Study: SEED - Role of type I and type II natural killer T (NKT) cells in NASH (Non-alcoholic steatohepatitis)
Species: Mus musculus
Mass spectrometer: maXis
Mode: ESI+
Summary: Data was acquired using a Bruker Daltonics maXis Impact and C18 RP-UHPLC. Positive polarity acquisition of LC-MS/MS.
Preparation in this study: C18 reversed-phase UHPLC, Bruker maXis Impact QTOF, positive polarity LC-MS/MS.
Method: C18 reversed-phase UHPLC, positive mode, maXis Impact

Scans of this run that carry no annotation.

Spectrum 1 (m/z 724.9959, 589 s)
strong (>30%): 87.045
medium (5-30%): 203.128 261.168

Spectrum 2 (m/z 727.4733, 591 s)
strong (>30%): 727.475
medium (5-30%): 87.045 203.126 704.974 724.818 725.150 725.488
weak (<5%): 145.084 200.123 704.488 725.821

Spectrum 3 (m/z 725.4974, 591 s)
strong (>30%): 87.045
medium (5-30%): 81.034 117.091 145.084 203.128 533.334 725.489

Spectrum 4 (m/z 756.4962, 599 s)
strong (>30%): 756.495
medium (5-30%): 87.045
weak (<5%): 200.122 203.127

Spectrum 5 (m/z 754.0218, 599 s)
strong (>30%): 87.044 203.124
medium (5-30%): 99.080

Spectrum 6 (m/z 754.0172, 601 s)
strong (>30%): 87.046
medium (5-30%): 157.123 203.130 229.143 733.992 750.535

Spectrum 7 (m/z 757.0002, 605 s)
strong (>30%): 757.000
medium (5-30%): 87.045 203.129
weak (<5%): 261.170

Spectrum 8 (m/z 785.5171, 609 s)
strong (>30%): 785.515
medium (5-30%): 87.045
weak (<5%): 200.121 203.127 762.523

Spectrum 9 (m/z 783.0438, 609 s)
strong (>30%): 87.045
medium (5-30%): 203.127 233.178

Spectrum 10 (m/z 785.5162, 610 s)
strong (>30%): 785.516
medium (5-30%): 87.045
weak (<5%): 145.086 200.124 203.127 261.166 284.817 341.194 762.526 783.536

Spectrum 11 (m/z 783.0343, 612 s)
strong (>30%): 87.045
medium (5-30%): 200.122 203.126 261.168 319.210 475.285 781.193

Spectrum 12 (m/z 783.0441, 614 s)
strong (>30%): 87.045 762.516 781.183
medium (5-30%): 357.065 417.254 780.525 783.035

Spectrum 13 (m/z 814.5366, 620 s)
strong (>30%): 814.535
medium (5-30%): 87.045 203.128
weak (<5%): 88.046 145.087 200.124 229.145 261.172 341.192 515.315 812.063 812.562

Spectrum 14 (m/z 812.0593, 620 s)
strong (>30%): 87.047 203.127
medium (5-30%): 117.089 145.087 261.171 399.237

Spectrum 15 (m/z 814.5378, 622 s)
strong (>30%): 814.537
medium (5-30%): 87.045
weak (<5%): 200.123 203.128 261.172 341.201 791.528 812.535

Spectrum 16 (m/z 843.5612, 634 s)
strong (>30%): 843.558
medium (5-30%): 87.044 203.128 841.065
weak (<5%): 226.949 475.287

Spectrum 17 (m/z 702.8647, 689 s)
strong (>30%): 158.964 226.951
medium (5-30%): 90.979 216.923 294.940 362.923 699.471
weak (<5%): 227.951 355.074

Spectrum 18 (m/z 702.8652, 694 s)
strong (>30%): 226.952
medium (5-30%): 90.977 158.963 162.999 294.938 362.928
weak (<5%): 216.921 298.971 699.459 699.953 700.803

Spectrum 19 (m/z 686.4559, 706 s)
strong (>30%): 686.457
medium (5-30%): 87.046 90.978 158.963 226.952 243.936 294.943
weak (<5%): 81.032 203.126 671.114

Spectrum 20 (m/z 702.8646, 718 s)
strong (>30%): 226.951
medium (5-30%): 90.978 158.964 227.952 294.937 298.974 362.928
weak (<5%): 162.997 430.919 699.948

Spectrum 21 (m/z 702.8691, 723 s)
strong (>30%): 158.964 226.951
medium (5-30%): 87.045 90.976 203.129 227.954 294.937 362.930
weak (<5%): 129.988 298.968 341.192 699.455 699.962
